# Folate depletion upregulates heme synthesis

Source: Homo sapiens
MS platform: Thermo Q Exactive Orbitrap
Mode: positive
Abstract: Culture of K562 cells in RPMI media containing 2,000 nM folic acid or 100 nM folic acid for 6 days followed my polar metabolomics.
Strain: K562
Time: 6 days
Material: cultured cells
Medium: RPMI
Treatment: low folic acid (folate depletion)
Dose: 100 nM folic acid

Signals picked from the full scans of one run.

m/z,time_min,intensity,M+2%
197.056,3.87,2.5e5,-
326.108,3.87,2.5e5,-
338.342,3.87,2.4e5,-
341.098,3.87,2.4e5,-
235.071,3.87,2.2e5,-
288.108,3.87,2.1e5,-
307.077,3.87,2.1e5,-
320.098,3.87,2.0e5,-
265.082,3.87,1.8e5,-
161.045,3.87,1.7e5,-
159.029,3.87,1.6e5,-
280.049,3.87,1.6e5,-
370.135,3.87,1.6e5,-
311.087,3.87,1.5e5,-
121.003,3.87,1.5e5,-
180.029,3.87,1.4e5,-
224.067,3.87,1.4e5,-
314.087,3.87,1.3e5,-
314.051,3.87,1.3e5,-
228.232,3.87,1.3e5,-
262.056,3.87,1.3e5,-
359.108,3.87,1.3e5,-
380.119,3.87,1.2e5,-
458.092,3.87,1.2e5,-
233.077,3.87,1.2e5,-
270.072,3.87,1.2e5,-
187.024,3.87,1.1e5,-
436.110,3.87,1.1e5,-
338.108,3.91,1.2e6,-
229.082,3.91,5.6e5,-
377.119,3.91,4.4e5,-
397.109,3.91,4.0e5,-
310.113,3.91,2.8e5,-
226.082,3.91,2.2e5,-
334.077,3.91,2.2e5,-
190.035,3.91,2.1e5,-
140.034,3.91,2.0e5,-
360.092,3.91,1.9e5,-
113.023,3.91,1.8e5,-
200.165,3.91,1.4e5,-
129.018,3.91,1.4e5,-
151.061,3.91,1.2e5,-
157.170,3.95,3.7e5,-
331.064,3.95,2.0e5,-
158.009,3.95,1.9e5,-
119.090,3.95,1.1e5,-
171.040,3.98,7.5e5,-
255.061,3.98,4.4e5,-
124.040,3.98,4.3e5,-
266.025,3.98,3.1e5,-
395.130,3.98,2.8e5,-
284.040,3.98,2.5e5,-
402.065,3.98,2.0e5,-
254.114,3.98,1.7e5,-
163.133,3.98,1.6e5,-
240.142,3.98,1.6e5,-
233.056,3.98,1.4e5,-
342.082,3.98,9.7e4,-
227.103,4.02,1.4e6,10
289.067,4.02,1.3e6,-
343.064,4.02,1.2e6,-
213.087,4.02,1.2e6,-
162.040,4.02,1.0e6,-
332.061,4.02,8.5e5,-
184.024,4.02,8.2e5,-
215.067,4.02,7.7e5,-
143.062,4.02,5.9e5,-
207.088,4.02,5.2e5,-
366.140,4.02,4.5e5,-
422.093,4.02,3.7e5,-
294.072,4.02,3.0e5,-
195.077,4.02,2.8e5,-
202.035,4.02,2.7e5,-
189.087,4.02,2.5e5,-
119.086,4.02,2.4e5,-
116.034,4.02,2.3e5,-
329.098,4.02,2.1e5,-
210.088,4.02,1.8e5,-
144.029,4.02,1.6e5,-
707.542,4.02,1.5e5,-
406.099,4.02,1.5e5,-
386.072,4.02,1.4e5,-
128.071,4.02,1.3e5,-
324.119,4.02,1.3e5,-
146.045,4.02,1.3e5,-
284.060,4.02,1.3e5,-
354.140,4.02,1.3e5,-
277.103,4.02,1.2e5,-
215.094,4.02,1.2e5,-
200.075,4.02,1.2e5,-
139.014,4.02,1.2e5,-
280.103,4.02,9.4e4,-
252.108,4.05,1.5e6,-
292.103,4.05,6.2e5,-
180.066,4.05,5.7e5,-
233.113,4.05,4.5e5,-
284.197,4.05,4.0e5,-
229.034,4.05,3.6e5,-
286.092,4.05,3.0e5,-
304.103,4.05,3.0e5,-
291.071,4.05,2.5e5,-
114.055,4.05,2.5e5,-
370.125,4.05,2.3e5,-
154.050,4.05,2.2e5,-
343.114,4.05,2.1e5,-
156.077,4.05,1.5e5,-
121.076,4.05,1.3e5,-
180.079,4.05,1.3e5,-
285.108,4.05,1.3e5,-
346.114,4.05,1.3e5,-
812.617,4.05,1.1e5,-
211.181,4.05,1.1e5,-
424.110,4.05,1.1e5,-
143.045,4.05,1.0e5,-
282.059,4.05,9.9e4,-
276.108,4.05,9.8e4,-
295.140,4.09,6.8e5,-
255.050,4.09,3.5e5,-
212.103,4.09,3.4e5,-
234.061,4.09,3.4e5,-
115.050,4.09,2.3e5,-
235.081,4.09,1.9e5,-
189.059,4.09,1.9e5,-
280.114,4.09,1.7e5,-
266.077,4.09,1.7e5,-
181.050,4.09,1.4e5,-
223.033,4.09,1.4e5,-
199.061,4.09,1.4e5,-
206.066,4.09,1.3e5,-
347.108,4.09,1.2e5,-
105.063,4.13,1.2e6,-
112.051,4.13,1.0e6,-
233.066,4.13,4.3e5,-
95.024,4.13,4.0e5,-
298.150,4.13,2.3e5,-
314.093,4.13,2.1e5,-
194.118,4.13,1.3e5,-
81.045,4.16,1.2e6,-
87.052,4.16,9.2e5,-
178.071,4.16,6.8e5,-
138.055,4.16,3.4e5,-
275.074,4.16,3.0e5,-
321.129,4.16,2.8e5,-
185.101,4.16,1.9e5,-
260.124,4.16,1.7e5,-
179.107,4.16,1.4e5,-
296.144,4.16,1.1e5,-
200.238,4.16,1.0e5,-
414.178,4.20,8.5e5,-
302.071,4.20,6.9e5,-
330.102,4.20,6.6e5,-
386.146,4.20,2.8e5,-
200.103,4.20,2.5e5,-
209.056,4.20,2.4e5,-
259.045,4.20,2.1e5,-
391.102,4.20,1.9e5,-
331.077,4.20,1.6e5,-
103.039,4.20,1.5e5,-
224.094,4.20,1.4e5,-
150.055,4.20,1.3e5,-
181.037,4.20,1.2e5,-
272.124,4.20,1.1e5,-
359.109,4.20,1.1e5,-
228.059,4.20,1.0e5,-
251.066,4.20,9.9e4,-
162.053,4.20,9.9e4,-
238.071,4.20,9.9e4,-
181.071,4.23,9.8e5,-
149.045,4.23,8.4e5,-
307.026,4.23,5.8e5,-
139.050,4.23,5.8e5,-
214.035,4.23,2.6e5,-
134.118,4.23,2.1e5,-
198.097,4.23,2.0e5,-
251.088,4.23,2.0e5,-
127.039,4.23,1.7e5,-
278.025,4.23,1.6e5,-
420.320,4.23,1.6e5,-
368.136,4.23,1.5e5,-
324.119,4.23,1.3e5,-
298.055,4.23,1.3e5,-
390.104,4.23,1.2e5,-
263.124,4.23,1.1e5,-
261.121,4.23,1.1e5,-
162.076,4.27,1.1e6,-
242.066,4.27,1.0e6,-
300.069,4.27,8.7e5,-
164.034,4.27,4.6e5,-
375.090,4.27,3.3e5,-
480.136,4.27,3.2e5,-
323.145,4.27,2.4e5,-
237.085,4.27,1.9e5,-
296.035,4.27,1.3e5,-
361.075,4.27,1.2e5,-
196.109,4.27,9.9e4,-
140.046,4.31,1.1e6,-
112.062,4.31,6.9e5,-
228.098,4.31,1.9e5,-
123.041,4.31,1.6e5,-
263.087,4.31,1.5e5,-
268.103,4.31,1.4e5,-
316.043,4.31,1.3e5,-
250.051,4.31,1.2e5,-
107.061,4.34,4.6e5,-
144.079,4.34,2.7e5,-
247.045,4.34,2.4e5,-
218.103,4.34,1.9e5,-
183.048,4.34,1.5e5,-
137.071,4.34,1.1e5,-
197.092,4.38,8.7e5,-
191.049,4.38,6.4e5,-
222.061,4.38,3.2e5,-
398.166,4.38,2.5e5,-
188.201,4.38,1.7e5,-
196.072,4.38,1.6e5,-
255.038,4.38,1.4e5,-
359.109,4.38,1.2e5,-
258.097,4.38,1.2e5,-
236.077,4.38,9.7e4,-
185.056,4.41,9.0e5,-
273.072,4.41,8.9e5,-
141.114,4.41,6.9e5,-
88.022,4.41,6.7e5,-
370.135,4.41,3.4e5,-
452.104,4.41,3.2e5,-
213.051,4.41,2.6e5,-
149.035,4.41,2.2e5,-
173.056,4.41,2.0e5,-
313.067,4.41,1.5e5,-
118.066,4.41,1.0e5,-
173.092,4.45,1.4e6,-
253.082,4.45,1.2e6,-
226.032,4.45,9.2e5,-
184.097,4.45,9.1e5,-
156.066,4.45,7.7e5,-
181.061,4.45,6.4e5,-
201.040,4.45,5.9e5,-
121.040,4.45,5.9e5,-
172.024,4.45,5.2e5,-
123.055,4.45,5.0e5,-
275.124,4.45,3.9e5,-
258.074,4.45,3.7e5,-
221.116,4.45,3.0e5,-
511.166,4.45,3.0e5,-
90.055,4.45,2.9e5,-
218.079,4.45,2.6e5,-
663.455,4.45,1.8e5,-
446.092,4.45,1.7e5,-
205.035,4.45,1.5e5,-
100.039,4.45,1.2e5,-
296.088,4.49,1.2e6,-
221.077,4.49,5.5e5,-
290.153,4.49,4.9e5,-
218.139,4.49,4.9e5,-
240.072,4.49,4.3e5,-
201.051,4.49,3.7e5,-
189.051,4.49,3.5e5,-
109.040,4.49,2.5e5,-
246.114,4.49,2.5e5,-
688.218,4.49,2.3e5,-
261.061,4.49,2.3e5,-
356.060,4.49,1.9e5,-
168.077,4.49,1.9e5,-
341.098,4.49,1.6e5,-
434.130,4.49,1.6e5,-
309.127,4.49,1.6e5,-
322.094,4.49,1.5e5,-
182.056,4.49,1.5e5,-
278.123,4.49,1.5e5,-
308.078,4.49,1.5e5,-
249.108,4.49,1.4e5,-
328.066,4.49,1.4e5,-
200.069,4.49,1.4e5,-
265.082,4.49,1.3e5,-
269.113,4.49,1.1e5,-
375.119,4.52,9.9e5,-
432.114,4.52,3.7e5,-
406.098,4.52,3.6e5,-
382.135,4.52,3.2e5,-
789.620,4.52,3.2e5,-
184.108,4.52,3.0e5,-
409.109,4.52,2.8e5,-
285.072,4.52,2.4e5,-
334.077,4.52,2.4e5,-
243.050,4.52,2.4e5,-
243.078,4.52,2.3e5,-
283.051,4.52,2.3e5,-
324.092,4.52,2.3e5,-
746.606,4.52,2.2e5,-
332.098,4.52,2.0e5,-
210.197,4.52,1.9e5,-
424.109,4.52,1.9e5,-
375.033,4.52,1.8e5,-
763.595,4.52,1.6e5,-
704.578,4.52,1.6e5,-
331.114,4.52,1.5e5,-
386.156,4.52,1.5e5,-
260.088,4.52,1.4e5,-
346.076,4.52,1.2e5,-
357.093,4.52,1.2e5,-
277.103,4.52,1.1e5,-
354.103,4.56,1.5e6,-
337.077,4.56,1.2e6,-
353.117,4.56,1.2e6,-
132.066,4.56,8.9e5,-
245.027,4.56,8.1e5,-
432.144,4.56,7.2e5,-
687.216,4.56,6.8e5,-
524.126,4.56,5.8e5,-
404.083,4.56,5.0e5,-
214.119,4.56,4.5e5,-
192.051,4.56,3.8e5,-
121.003,4.56,3.7e5,-
174.040,4.56,3.6e5,-
361.173,4.56,3.4e5,-
321.056,4.56,3.4e5,-
392.083,4.56,3.1e5,-
784.584,4.56,3.0e5,-
123.019,4.56,2.9e5,-
267.009,4.56,2.5e5,-
579.131,4.56,2.3e5,-
125.035,4.56,2.0e5,-
746.570,4.56,1.8e5,-
245.090,4.56,1.8e5,-
84.509,4.56,1.8e5,-
707.542,4.56,1.7e5,-
809.588,4.56,1.4e5,-
146.081,4.56,1.4e5,-
118.050,4.56,1.4e5,-
146.045,4.56,1.3e5,-
84.508,4.56,1.2e5,-
316.103,4.56,1.2e5,-
303.119,4.56,1.2e5,-
709.197,4.56,1.1e5,-
156.077,4.59,7.1e5,-
153.030,4.59,4.6e5,-
128.034,4.59,4.5e5,-
101.035,4.59,3.9e5,-
127.039,4.59,3.8e5,-
112.039,4.59,3.1e5,-
158.165,4.59,2.4e5,-
118.082,4.59,2.1e5,-
133.061,4.59,1.9e5,-
220.028,4.59,1.9e5,-
242.027,4.59,1.6e5,-
235.093,4.59,1.5e5,-
310.113,4.59,1.5e5,-
314.087,4.59,1.4e5,-
257.113,4.59,1.2e5,-
536.166,4.59,1.1e5,-
83.013,4.63,1.2e6,-
220.045,4.63,1.2e6,-
351.032,4.63,7.4e5,-
203.049,4.63,6.1e5,-
358.077,4.63,5.3e5,-
516.099,4.63,4.0e5,-
367.006,4.63,3.7e5,-
189.040,4.63,2.6e5,-
185.032,4.63,2.6e5,-
159.029,4.63,2.2e5,-
85.051,4.63,2.1e5,-
437.141,4.63,2.1e5,-
286.056,4.63,1.5e5,-
394.098,4.63,1.5e5,-
237.072,4.63,1.3e5,-
111.055,4.67,1.0e6,-
215.139,4.67,9.2e5,-
374.120,4.67,6.0e5,-
329.050,4.67,3.7e5,-
188.019,4.67,2.5e5,-
193.084,4.67,2.5e5,-
184.080,4.67,2.0e5,-
126.055,4.67,1.5e5,-
196.072,4.67,1.4e5,-
187.072,4.70,1.0e6,-
232.129,4.70,7.6e5,-
196.108,4.70,5.4e5,-
408.054,4.70,5.1e5,-
144.029,4.70,2.2e5,-
250.030,4.70,1.6e5,-
809.589,4.70,1.5e5,-
361.125,4.70,1.5e5,-
744.590,4.70,1.3e5,-
340.065,4.70,1.3e5,-
313.103,4.70,1.2e5,-
225.028,4.70,1.1e5,-
229.155,4.74,9.8e5,-
238.032,4.74,8.5e5,-
209.053,4.74,8.3e5,-
337.065,4.74,5.6e5,-
299.087,4.74,4.2e5,-
232.019,4.74,3.9e5,-
348.093,4.74,3.6e5,-
230.077,4.74,2.9e5,-
227.139,4.74,2.3e5,-
327.082,4.74,2.2e5,-
286.140,4.74,1.9e5,-
201.076,4.74,1.9e5,-
331.002,4.74,1.8e5,-
814.633,4.74,1.8e5,-
